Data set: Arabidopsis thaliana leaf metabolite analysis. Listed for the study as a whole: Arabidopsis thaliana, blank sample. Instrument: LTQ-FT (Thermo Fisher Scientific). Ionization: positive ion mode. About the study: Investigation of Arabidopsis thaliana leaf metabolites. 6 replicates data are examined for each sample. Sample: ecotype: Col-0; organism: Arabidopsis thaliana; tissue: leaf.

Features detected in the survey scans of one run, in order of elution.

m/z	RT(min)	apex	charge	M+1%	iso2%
308.001	0.18	8.7e4	1	15	93
309.998	0.37	8.1e4	1	14	-
308.001	0.50	5.9e4	-	-	-
309.998	0.62	6.6e4	-	-	-
308.002	0.79	7.7e4	-	-	-
309.998	0.79	7.2e4	-	-	-
309.998	0.95	7.8e4	-	-	-
308.001	0.95	7.7e4	-	-	-
309.998	1.12	7.7e4	-	-	-
1101.696	1.20	4.8e5	1	64	-
610.306	1.30	1.2e5	-	-	-
308.001	1.36	7.8e4	-	-	-
308.001	1.50	8.3e4	-	-	-
309.998	1.57	8.2e4	-	-	-
308.002	1.65	8.1e4	-	-	-
309.999	1.65	8.1e4	-	-	-
308.001	1.79	7.3e4	1	15	89
609.281	1.82	6.6e5	1	35	-
308.002	1.82	8.1e4	1	13	80
553.262	1.82	5.6e4	3	61	-
308.001	2.32	8.3e4	-	-	-
309.998	2.32	7.2e4	-	-	-
609.281	2.38	6.5e5	-	-	-
308.001	2.38	8.1e4	-	-	-
309.998	2.38	7.6e4	1	12	37
553.262	2.38	5.3e4	3	68	-
308.001	2.74	8.6e4	1	17	103
309.998	2.96	8.0e4	1	15	33
309.998	3.27	7.0e4	-	-	-
308.001	3.38	8.2e4	-	-	-
309.998	3.41	7.5e4	-	-	-
309.998	3.52	6.7e4	-	-	-
1123.680	3.68	2.0e5	-	-	-
1139.654	3.75	1.0e5	1	59	-
1124.683	3.76	1.2e5	1	46	-
308.001	3.82	7.7e4	-	-	-
308.001	4.10	8.2e4	1	13	98
309.998	4.28	8.7e4	1	14	30
610.284	4.30	2.2e5	-	-	-
308.002	4.44	8.4e4	-	-	-
309.998	4.48	5.6e4	-	-	-
308.001	4.65	8.0e4	-	-	-
309.999	4.85	7.2e4	-	-	-
810.415	5.01	1.1e6	2	84	-
1139.652	5.02	4.3e6	1	66	-
309.998	5.02	1.3e6	-	-	-
308.001	5.02	1.0e6	-	-	-
235.180	5.02	4.8e5	-	-	-
311.995	5.02	3.9e5	-	-	-
265.954	5.02	1.1e5	-	-	-
380.775	5.14	5.4e4	-	-	-
287.162	5.17	5.6e4	-	-	-
290.847	5.18	1.5e5	-	-	-
1139.654	5.18	8.1e4	1	73	-
374.809	5.18	7.0e4	-	-	-
542.732	5.18	6.3e4	-	-	-
458.770	5.20	6.5e4	-	-	-
532.703	5.20	4.5e4	-	-	-
381.079	5.37	5.5e4	-	-	-
296.066	5.37	4.7e4	-	-	-
258.110	5.43	4.9e4	-	-	-
258.110	5.44	4.8e4	-	-	-
309.998	5.47	5.3e4	-	-	-
810.414	5.47	4.6e4	2	94	-
235.181	5.49	8.6e4	-	-	-
308.001	5.49	4.7e4	-	-	-
376.038	5.49	4.7e4	-	-	-
378.035	5.49	4.3e4	-	-	-
609.280	5.51	8.5e4	1	36	-
235.181	5.77	6.3e4	-	-	-
1123.677	5.85	7.0e4	1	66	-
1139.651	5.87	4.7e4	1	66	31
235.181	5.93	5.5e4	-	-	-
522.203	6.01	7.6e4	1	17	-
360.150	6.02	4.0e5	1	14	-
381.079	6.04	1.4e5	1	16	10
365.105	6.04	6.7e4	1	16	-
490.176	6.06	8.8e4	1	18	-
235.181	6.23	9.6e4	1	10	-
609.280	6.33	9.2e4	-	-	-
810.414	6.33	5.6e4	2	77	-
308.001	6.33	4.9e4	1	17	-
1101.166	6.38	6.5e4	-	-	-
438.056	6.39	4.3e5	1	11	14
781.132	6.39	9.4e4	-	-	-
344.083	6.39	5.2e4	-	-	-
358.099	6.41	5.6e5	1	13	10
599.125	6.41	4.4e5	1	14	13
795.148	6.41	2.4e5	1	28	25
875.105	6.41	1.3e5	1	32	-
358.102	6.41	7.9e4	-	-	-
892.131	6.41	5.2e4	-	-	-
455.082	6.42	1.4e5	-	-	-
1101.696	6.42	1.1e5	1	53	23
555.135	6.44	3.4e5	1	15	10
1046.330	6.44	5.4e4	1	51	-
1050.208	6.45	1.6e5	1	39	21
476.012	6.45	5.1e4	-	-	-
376.038	6.55	6.6e4	-	-	-
235.180	6.58	1.2e5	1	15	-
